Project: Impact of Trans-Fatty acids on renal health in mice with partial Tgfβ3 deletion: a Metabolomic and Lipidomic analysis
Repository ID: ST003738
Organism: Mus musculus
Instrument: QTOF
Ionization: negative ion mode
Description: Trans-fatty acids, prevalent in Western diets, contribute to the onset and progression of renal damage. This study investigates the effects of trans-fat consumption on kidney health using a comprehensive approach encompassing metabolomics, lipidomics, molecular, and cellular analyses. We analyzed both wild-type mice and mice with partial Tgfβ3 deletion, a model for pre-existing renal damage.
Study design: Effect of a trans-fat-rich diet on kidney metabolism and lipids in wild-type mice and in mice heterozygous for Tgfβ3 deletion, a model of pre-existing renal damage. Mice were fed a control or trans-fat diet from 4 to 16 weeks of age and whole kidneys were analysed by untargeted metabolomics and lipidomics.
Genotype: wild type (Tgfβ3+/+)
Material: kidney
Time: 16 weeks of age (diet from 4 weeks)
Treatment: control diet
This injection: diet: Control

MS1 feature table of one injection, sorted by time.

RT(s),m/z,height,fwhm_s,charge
249,692.414,1.1e3,18,-
250,506.325,1.3e3,10,-
251,664.349,1.2e3,17,1
251,263.867,1.0e3,106,-
252,256.934,1.3e3,48,-
252,119.009,1.2e3,16,-
253,376.950,1.1e3,165,-
254,419.257,3.7e3,13,1
257,606.377,2.4e3,12,1
257,473.283,1.9e3,21,-
257,604.363,1.4e3,14,1
259,299.025,1.2e3,139,-
259,182.955,1.1e3,99,-
260,152.901,1.3e3,138,-
261,221.975,1.1e3,34,-
262,152.979,2.3e3,422,-
263,323.221,1.9e3,13,-
263,518.090,1.4e3,13,-
263,441.192,1.2e3,12,-
264,594.217,3.3e3,12,1
264,463.231,1.7e3,15,1
264,357.171,1.4e3,13,-
264,520.199,1.3e3,12,-
264,437.232,1.3e3,11,-
264,656.397,1.2e3,6,-
264,377.230,1.1e3,11,-
264,145.897,1.1e3,477,-
264,565.263,1.1e3,14,1
264,694.427,1.0e3,16,-
264,549.101,1.0e3,13,-
264,313.181,9.9e2,20,-
264,500.169,9.8e2,6,-
265,365.209,2.5e3,10,-
265,580.363,2.2e3,10,-
265,481.206,2.0e3,10,1
265,436.133,1.9e3,8,-
265,385.192,1.8e3,11,-
265,418.165,1.4e3,12,-
265,442.168,1.2e3,11,-
265,547.096,1.2e3,14,-
265,683.061,1.0e3,31,-
265,363.215,9.9e2,11,-
266,460.213,1.7e3,12,-
266,391.135,1.7e3,10,-
266,467.191,1.6e3,8,-
266,422.152,1.4e3,10,-
266,357.174,1.3e3,12,-
266,469.150,1.2e3,10,-
267,455.207,1.2e3,10,-
267,492.185,9.9e2,12,-
268,563.089,1.2e3,17,-
269,652.102,1.3e3,60,-
271,236.951,1.1e3,94,-
271,68.996,9.9e2,75,-
272,451.283,2.4e3,20,-
272,653.101,9.9e2,344,-
273,594.378,2.1e3,12,-
280,630.378,1.8e3,16,1
281,198.966,2.4e3,374,-
282,255.942,1.1e3,37,-
285,221.975,1.1e3,41,-
288,242.977,1.1e3,130,-
289,582.378,1.7e3,21,1
289,256.934,1.1e3,21,-
291,471.334,1.0e3,18,-
294,391.222,1.1e3,11,-
294,437.815,1.1e3,225,-
295,417.224,3.7e3,19,1
295,427.179,3.4e3,17,1
295,443.224,3.2e3,18,1
295,472.178,2.3e3,18,1
295,415.228,1.9e3,17,-
295,429.244,1.2e3,17,-
295,625.105,1.2e3,242,-
295,411.206,1.0e3,11,-
296,458.198,2.8e3,15,1
296,415.227,1.7e3,11,-
297,235.926,2.1e3,105,-
297,620.233,1.4e3,20,-
298,535.303,1.6e3,9,-
298,580.226,1.5e3,11,1
299,492.195,3.1e3,9,1
299,561.301,2.8e3,9,1
299,482.167,1.1e3,10,-
299,429.191,1.1e3,24,-
300,570.207,1.8e3,11,1
300,447.271,1.5e3,8,-
300,282.252,1.2e3,17,-
301,682.058,1.7e3,368,-
306,503.067,2.3e3,465,-
308,656.393,1.6e3,18,1
309,151.894,1.2e3,12,-
318,327.960,1.2e3,29,-
323,255.943,1.0e3,27,-
324,207.978,1.2e3,9,-
327,210.950,3.4e3,415,-
327,281.967,1.2e3,87,-
329,550.282,1.6e3,11,1
329,150.981,1.1e3,285,-
330,611.236,1.0e3,10,-
332,786.492,1.1e3,76,-
333,256.954,2.2e3,272,-
333,218.869,1.5e3,284,-
334,504.067,1.0e3,268,-
336,185.884,1.3e3,208,-
338,256.934,1.8e3,77,-
339,872.528,1.7e3,34,-
340,874.539,1.3e3,78,-
340,176.950,1.3e3,36,-
344,327.961,9.9e2,15,-
345,534.021,1.9e3,451,-
346,596.394,1.9e3,18,-
346,420.844,1.2e3,121,-
346,784.477,1.0e3,32,-
347,413.003,1.7e3,457,-
349,225.003,1.4e3,110,-
349,221.967,1.2e3,5,-
351,329.959,1.2e3,97,-
351,876.552,9.8e2,80,-
352,180.917,1.6e3,38,-
352,296.992,1.0e3,454,-
354,830.517,1.7e3,61,-
357,99.945,1.1e3,8,-
358,551.360,1.6e3,8,-
358,437.815,1.1e3,296,-
360,866.575,1.5e3,50,-
361,285.928,1.0e3,80,-
362,119.009,1.2e3,8,-
366,196.970,1.9e3,269,-
366,842.518,1.6e3,70,-
366,236.950,1.2e3,90,-
367,311.962,1.2e3,52,-
367,221.972,1.0e3,15,-
368,433.966,1.2e3,450,-
368,281.966,1.2e3,48,-
370,479.320,2.0e3,16,1
372,898.543,1.6e3,115,1
373,221.948,2.2e3,174,-
375,429.195,3.7e3,13,1
375,419.166,1.5e3,9,-
376,509.238,1.6e3,10,-
376,385.203,1.6e3,11,-
376,413.222,1.5e3,11,-
376,464.164,1.3e3,11,-
377,474.193,3.6e3,12,1
377,622.248,2.0e3,14,1
377,176.979,1.7e3,177,-
377,351.252,1.5e3,11,-
377,446.195,1.4e3,12,-
377,128.932,1.0e3,28,-
378,680.059,3.5e3,408,-
378,417.244,2.6e3,12,-
378,431.260,2.0e3,11,-
378,431.197,1.3e3,13,-
378,491.262,1.2e3,15,-
378,470.199,1.2e3,9,-
378,488.245,1.1e3,13,-
378,131.897,1.1e3,324,-
378,248.080,1.0e3,69,-
380,578.085,1.1e3,418,-
380,221.975,1.0e3,25,-
381,810.494,1.8e3,60,1
382,652.102,1.2e3,269,-
384,256.950,1.4e3,4,-
385,248.964,1.1e3,34,-
389,651.104,1.9e3,385,-
394,149.908,2.0e3,450,-
394,281.968,1.3e3,5,-
395,429.048,3.5e3,480,-
395,931.522,1.0e3,25,-
396,225.917,1.5e3,281,-
396,99.945,9.8e2,7,-
397,768.482,1.0e3,35,-
399,818.516,1.4e3,31,-
400,430.048,1.4e3,294,-
402,681.060,2.2e3,354,-
402,152.899,1.4e3,19,-
403,281.966,1.3e3,8,-
404,890.572,1.1e3,45,-
405,914.575,1.2e3,67,-
408,195.913,1.1e3,247,-
408,233.861,1.0e3,46,-
408,221.970,9.9e2,8,-
409,226.967,1.2e3,60,-
411,352.858,2.4e3,286,-
414,241.058,1.0e3,51,-
415,239.905,2.1e3,276,-
417,727.118,1.1e3,87,-
418,225.001,1.1e3,10,-
419,283.008,1.4e3,228,-
419,164.895,1.0e3,70,-
421,756.481,1.4e3,43,1
421,369.012,1.2e3,134,-
421,835.550,1.2e3,36,-
423,832.534,3.0e3,38,1
425,304.914,2.9e3,474,-
425,256.953,2.3e3,160,-
427,834.547,2.6e3,34,-
427,258.916,9.9e2,140,-
430,671.030,1.1e3,334,-
